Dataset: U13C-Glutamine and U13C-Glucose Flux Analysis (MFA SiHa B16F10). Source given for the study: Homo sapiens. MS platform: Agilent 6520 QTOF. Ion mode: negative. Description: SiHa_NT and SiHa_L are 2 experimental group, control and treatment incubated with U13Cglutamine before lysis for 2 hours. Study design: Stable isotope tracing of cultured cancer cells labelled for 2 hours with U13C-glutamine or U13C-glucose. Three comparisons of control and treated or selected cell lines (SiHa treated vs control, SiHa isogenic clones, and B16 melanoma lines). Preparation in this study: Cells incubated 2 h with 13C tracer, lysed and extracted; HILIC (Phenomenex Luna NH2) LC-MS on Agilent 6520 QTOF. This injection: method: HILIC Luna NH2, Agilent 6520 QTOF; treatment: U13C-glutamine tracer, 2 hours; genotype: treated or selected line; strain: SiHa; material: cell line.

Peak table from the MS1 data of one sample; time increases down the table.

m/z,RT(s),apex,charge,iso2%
449.294,1373,1.1e3,-,-
516.828,1374,1.9e3,-,-
285.095,1374,1.5e3,-,-
434.971,1375,1.7e3,-,-
727.792,1375,1.4e3,-,-
659.791,1375,1.3e3,-,-
330.902,1375,1.3e3,-,-
516.838,1376,2.0e3,-,-
777.774,1376,1.3e3,-,-
680.797,1376,1.3e3,-,-
968.713,1376,1.2e3,-,-
616.226,1376,1.1e3,-,-
943.720,1376,1.1e3,-,-
759.770,1377,3.1e3,-,-
881.750,1377,1.2e3,-,-
438.882,1378,1.7e3,-,-
674.799,1378,1.5e3,-,-
285.048,1379,2.2e3,-,-
640.784,1380,2.7e3,1,-
314.888,1380,2.1e3,-,-
615.726,1380,1.7e3,-,-
491.805,1380,1.6e3,-,-
434.974,1380,1.4e3,-,-
538.806,1380,1.0e3,-,-
196.993,1381,1.2e3,-,-
555.814,1381,1.1e3,-,-
504.832,1381,1.0e3,-,-
647.815,1381,1.0e3,-,-
286.912,1381,9.7e2,-,-
195.034,1382,1.2e3,-,-
350.859,1382,1.0e3,-,-
595.810,1383,2.6e3,-,-
374.854,1383,2.4e3,-,-
272.933,1383,1.4e3,-,-
254.957,1383,1.1e3,-,-
433.291,1383,1.1e3,-,-
276.880,1384,2.8e3,-,-
168.964,1384,2.1e3,-,-
554.817,1384,2.1e3,-,-
432.833,1384,2.0e3,-,-
330.997,1384,1.4e3,-,-
192.071,1384,1.1e3,-,-
701.800,1385,2.7e3,1,-
174.059,1385,2.1e3,-,-
276.928,1385,1.9e3,-,-
235.922,1385,1.4e3,-,-
758.773,1385,1.1e3,-,-
620.818,1386,1.1e3,-,-
444.955,1386,1.0e3,-,-
691.975,1387,2.4e3,-,-
295.889,1387,2.2e3,-,-
1030.011,1387,1.6e3,-,-
255.231,1387,1.2e3,-,-
345.014,1387,1.1e3,-,-
193.055,1387,1.0e3,-,-
141.016,1387,1.0e3,-,-
538.944,1387,1.0e3,-,-
373.862,1387,9.9e2,-,-
665.801,1387,9.8e2,-,-
417.872,1388,1.2e3,-,-
264.010,1388,1.2e3,-,-
252.922,1388,1.1e3,-,-
381.906,1389,2.5e3,-,-
786.762,1389,2.1e3,-,-
348.861,1389,1.6e3,-,-
392.851,1389,1.3e3,-,-
150.939,1390,1.3e3,-,-
908.744,1390,9.7e2,-,-
864.741,1391,2.3e3,-,-
270.933,1391,1.2e3,-,-
684.788,1392,2.8e3,1,41
625.822,1392,1.1e3,-,-
563.840,1392,9.9e2,-,-
603.816,1393,1.9e3,-,-
350.913,1393,1.6e3,-,-
942.719,1393,1.5e3,-,-
265.003,1393,1.1e3,-,-
717.763,1393,9.9e2,-,-
314.882,1394,2.6e3,-,-
320.887,1394,2.0e3,-,-
168.963,1394,1.7e3,-,-
252.928,1394,1.1e3,-,-
312.985,1395,2.7e3,-,-
208.071,1395,1.3e3,-,-
665.788,1395,1.2e3,-,-
215.914,1395,1.1e3,-,-
556.804,1395,1.1e3,-,-
512.797,1396,1.4e3,-,-
866.741,1396,1.3e3,-,-
648.814,1396,1.3e3,-,-
620.812,1396,1.1e3,-,-
431.835,1397,2.2e3,-,-
804.771,1397,2.1e3,-,-
459.837,1397,1.7e3,-,-
345.022,1397,1.2e3,-,-
197.001,1397,1.1e3,-,-
157.948,1397,1.0e3,-,-
460.829,1397,1.0e3,-,-
275.113,1398,1.6e3,-,-
492.803,1398,1.5e3,-,-
538.816,1398,1.3e3,-,-
421.871,1398,1.2e3,-,-
193.061,1398,9.7e2,-,-
116.970,1399,2.1e3,-,-
408.834,1399,1.4e3,-,-
665.801,1399,1.0e3,-,-
192.074,1399,1.0e3,-,-
275.888,1400,2.8e3,-,-
276.887,1400,2.3e3,-,-
362.902,1400,2.0e3,-,-
358.887,1400,2.0e3,-,-
556.814,1400,1.5e3,-,-
254.962,1400,1.2e3,-,-
673.789,1400,1.0e3,-,-
659.800,1400,9.9e2,-,-
119.030,1401,2.6e3,-,-
595.818,1401,2.5e3,-,-
312.994,1401,2.5e3,-,-
295.898,1401,2.3e3,-,-
374.862,1401,2.2e3,-,-
400.871,1401,2.0e3,-,-
516.835,1401,1.8e3,-,-
865.739,1401,1.6e3,-,-
355.863,1401,1.5e3,-,-
392.859,1401,1.4e3,-,-
576.824,1401,1.4e3,-,-
331.007,1401,1.3e3,-,-
883.749,1401,1.1e3,-,-
449.297,1401,1.0e3,-,-
554.828,1402,2.0e3,-,-
603.828,1402,1.7e3,-,-
551.827,1402,1.6e3,-,-
545.855,1402,1.6e3,-,-
483.890,1402,1.1e3,-,-
744.763,1402,1.0e3,-,-
606.816,1402,9.8e2,-,-
254.917,1403,2.7e3,-,-
314.895,1403,2.3e3,-,-
726.792,1403,2.1e3,-,-
702.808,1403,1.9e3,-,-
340.904,1403,1.8e3,-,-
357.004,1403,1.7e3,-,-
59.021,1403,1.3e3,-,-
785.773,1403,1.3e3,-,-
270.943,1403,1.1e3,-,-
150.946,1403,1.1e3,-,-
350.869,1403,1.1e3,-,-
381.914,1404,2.7e3,-,-
478.845,1404,2.2e3,-,-
624.828,1404,1.9e3,-,-
803.776,1404,1.5e3,-,-
582.824,1404,1.2e3,-,-
195.043,1404,1.2e3,-,-
212.922,1404,1.1e3,-,-
313.909,1404,1.1e3,-,-
334.156,1404,1.0e3,-,-
544.846,1405,3.2e3,-,-
553.827,1405,2.4e3,-,-
612.787,1405,2.4e3,-,-
598.830,1405,2.0e3,-,-
484.880,1405,1.8e3,-,-
132.946,1405,1.5e3,-,-
452.837,1405,1.5e3,-,-
361.908,1405,1.3e3,-,-
593.780,1405,1.2e3,-,-
512.805,1405,1.1e3,-,-
640.792,1406,2.9e3,-,-
521.857,1406,1.9e3,-,-
762.774,1406,1.8e3,-,-
275.119,1406,1.6e3,-,-
787.771,1406,1.1e3,-,-
137.052,1406,1.0e3,-,-
253.030,1407,2.4e3,-,-
543.849,1407,2.3e3,-,-
537.807,1407,2.1e3,-,-
498.855,1407,1.2e3,-,-
717.768,1407,1.1e3,-,-
908.742,1407,1.0e3,1,-
438.896,1408,1.4e3,-,-
491.814,1408,1.4e3,-,-
296.894,1408,1.4e3,-,-
417.883,1408,1.3e3,-,-
270.940,1408,1.2e3,-,-
648.822,1408,1.1e3,-,-
390.821,1408,1.1e3,-,-
319.894,1409,2.2e3,-,-
550.770,1409,1.7e3,-,-
522.844,1409,1.5e3,-,-
373.871,1409,1.2e3,-,-
581.820,1410,2.3e3,-,-
551.817,1410,1.7e3,-,-
603.815,1411,2.0e3,-,-
330.906,1411,1.3e3,-,-
685.792,1411,1.3e3,-,-
838.745,1412,2.2e3,-,-
400.862,1412,2.2e3,-,-
443.870,1412,1.4e3,-,-
665.790,1412,1.1e3,-,-
177.043,1412,1.1e3,-,-
192.904,1413,2.3e3,-,-
624.820,1413,2.1e3,-,-
434.972,1413,1.9e3,-,-
176.936,1413,1.8e3,-,-
372.960,1413,1.0e3,-,-
210.916,1414,3.1e3,-,-
674.797,1414,1.5e3,-,-
195.035,1414,1.3e3,-,-
478.840,1415,1.9e3,-,-
285.049,1415,1.8e3,-,-
330.900,1415,1.4e3,-,-
883.741,1415,1.0e3,1,-
355.855,1415,1.0e3,-,-
255.232,1415,9.9e2,-,-
672.755,1416,1.2e3,-,-
491.804,1417,1.6e3,-,-
350.913,1417,1.5e3,-,-
313.989,1417,1.2e3,-,-
763.765,1417,1.1e3,-,-
150.941,1417,1.0e3,-,-
444.956,1417,9.9e2,-,-
157.946,1418,1.0e3,-,-
504.835,1418,1.0e3,-,-
728.785,1418,9.9e2,-,-
362.898,1419,1.9e3,-,-
382.904,1419,1.6e3,-,-
254.957,1419,1.3e3,-,-
264.007,1419,1.3e3,-,-
449.290,1419,1.1e3,-,-
216.911,1419,1.0e3,-,-
498.845,1419,1.0e3,-,-
356.995,1420,2.0e3,-,-
559.809,1420,1.9e3,-,-
492.801,1420,1.8e3,-,-
272.935,1420,1.1e3,-,-
319.888,1421,2.9e3,-,-
314.877,1421,2.3e3,-,-
332.884,1421,2.0e3,-,-
362.895,1421,1.9e3,-,-
698.774,1421,1.4e3,-,-
538.945,1421,1.2e3,-,-
983.014,1421,1.2e3,-,-
296.882,1421,1.1e3,-,-
330.848,1422,2.1e3,-,-
175.957,1422,1.5e3,-,-
545.847,1422,1.3e3,-,-
680.793,1422,1.3e3,-,-
307.079,1422,1.1e3,-,-
521.847,1423,2.2e3,-,-
390.963,1424,1.7e3,-,-
837.746,1424,1.4e3,-,-
270.932,1424,1.2e3,-,-
516.827,1425,1.8e3,-,-
659.789,1425,1.5e3,-,-
648.814,1425,1.4e3,-,-
943.718,1425,1.1e3,-,-
665.798,1425,1.0e3,-,-
636.783,1425,9.8e2,-,-
663.780,1426,1.0e3,-,-
348.859,1427,1.4e3,-,-
196.993,1427,1.2e3,-,-
620.817,1427,1.0e3,-,-
361.899,1427,1.0e3,-,-
358.881,1428,1.8e3,-,-
176.936,1428,1.8e3,-,-
483.880,1428,1.0e3,-,-
252.923,1428,9.8e2,-,-
438.881,1429,1.8e3,-,-
296.881,1429,1.2e3,-,-
330.902,1429,1.2e3,-,-
498.848,1429,1.1e3,-,-
192.069,1429,1.1e3,-,-
195.032,1430,1.2e3,-,-
193.055,1430,1.2e3,-,-
196.995,1430,1.2e3,-,-
150.936,1430,1.1e3,-,-
508.810,1430,9.9e2,-,-
174.058,1431,2.4e3,-,-
296.885,1431,1.6e3,-,-
484.880,1431,1.6e3,-,-
672.759,1431,1.2e3,-,-
779.783,1431,9.6e2,-,-
983.001,1432,1.2e3,-,-
880.023,1432,1.2e3,-,-
581.814,1433,2.3e3,-,-
275.107,1433,1.5e3,-,-
777.772,1433,1.4e3,-,-
208.934,1433,1.1e3,-,-
256.959,1433,1.1e3,-,-
452.823,1434,1.8e3,-,-
685.786,1434,1.2e3,1,-
295.889,1435,2.2e3,-,-
561.820,1435,2.0e3,-,-
330.898,1435,1.4e3,-,-
593.778,1435,1.2e3,-,-
332.888,1436,2.2e3,-,-
673.790,1437,1.1e3,-,-
212.913,1437,9.8e2,-,-
551.807,1438,1.4e3,-,-
512.799,1438,1.2e3,-,-
625.820,1438,1.1e3,-,-
374.855,1439,2.3e3,-,-
340.895,1439,2.2e3,-,-
285.096,1439,1.3e3,-,-
512.790,1439,1.2e3,-,-
417.870,1439,1.2e3,-,-
672.750,1439,1.1e3,-,-
675.797,1439,1.1e3,-,-
295.890,1440,2.5e3,-,-
659.789,1440,1.3e3,-,-
253.021,1441,2.5e3,-,-
551.816,1441,1.6e3,-,-
595.804,1442,2.8e3,-,-
317.892,1442,2.7e3,-,-
235.922,1442,1.4e3,-,-
840.744,1442,1.2e3,-,-
150.936,1443,9.7e2,-,-
253.023,1444,2.4e3,-,-
254.956,1444,1.2e3,-,-
820.736,1444,1.2e3,-,-
620.816,1444,1.1e3,-,-
779.773,1444,9.9e2,-,-
176.933,1446,1.5e3,-,-
408.825,1446,1.5e3,-,-
193.057,1446,1.3e3,-,-
538.800,1446,1.2e3,-,-
375.849,1446,1.0e3,-,-
194.905,1447,2.8e3,-,-
516.822,1447,2.1e3,-,-
648.811,1447,1.3e3,-,-
272.937,1447,1.2e3,-,-
672.756,1449,1.2e3,-,-
641.782,1449,1.2e3,-,-
264.007,1450,1.5e3,-,-
582.811,1450,1.4e3,-,-
177.042,1450,1.3e3,-,-
787.761,1450,1.2e3,-,-
270.934,1451,1.1e3,-,-
680.789,1451,9.7e2,-,-
408.873,1452,1.1e3,-,-
556.807,1452,1.0e3,-,-
562.842,1453,1.7e3,-,-
438.882,1453,1.4e3,-,-
285.048,1454,2.1e3,-,-
576.821,1454,1.4e3,-,-
717.762,1454,1.2e3,-,-
537.811,1455,2.1e3,-,-
340.898,1455,2.1e3,-,-
373.866,1455,1.5e3,-,-
330.898,1455,1.3e3,-,-
725.793,1455,1.3e3,-,-
157.949,1455,9.9e2,-,-
561.827,1456,1.6e3,-,-
673.777,1457,1.0e3,-,-
272.934,1457,1.0e3,-,-
276.927,1459,2.2e3,-,-
483.884,1459,1.0e3,-,-
759.769,1460,2.8e3,-,-
664.781,1460,1.5e3,-,-
150.938,1460,1.2e3,-,-
330.848,1462,1.9e3,-,-
176.938,1462,1.6e3,-,-
672.761,1462,1.3e3,-,-
254.957,1462,1.2e3,-,-
256.873,1462,1.1e3,-,-
265.005,1462,1.0e3,-,-
408.832,1463,1.4e3,-,-
196.994,1463,1.3e3,-,-
236.914,1463,1.0e3,-,-
392.851,1464,1.8e3,-,-
330.998,1464,1.5e3,-,-
372.950,1464,1.0e3,-,-
555.812,1464,9.6e2,-,-
252.923,1465,1.1e3,-,-
508.815,1465,1.1e3,-,-
762.765,1466,2.1e3,-,-
805.769,1466,1.4e3,-,-
736.769,1468,1.4e3,-,-
356.852,1468,1.0e3,-,-
361.901,1469,1.0e3,-,-
434.842,1469,9.9e2,-,-
313.900,1470,1.3e3,-,-
620.812,1470,1.1e3,-,-
198.955,1472,1.6e3,-,-
422.862,1473,1.6e3,-,-
358.880,1475,1.6e3,-,-
177.040,1475,1.6e3,-,-
235.922,1475,1.6e3,-,-
603.815,1475,1.3e3,-,-
330.894,1475,9.8e2,-,-
438.886,1476,1.2e3,-,-
676.791,1476,1.0e3,-,-
561.819,1477,2.0e3,-,-
195.033,1477,1.2e3,-,-
285.098,1477,1.2e3,-,-
890.729,1478,1.2e3,-,-
459.830,1479,1.9e3,-,-
132.937,1479,1.5e3,-,-
498.851,1479,1.1e3,-,-
275.106,1479,1.1e3,-,-
255.234,1480,1.1e3,-,-
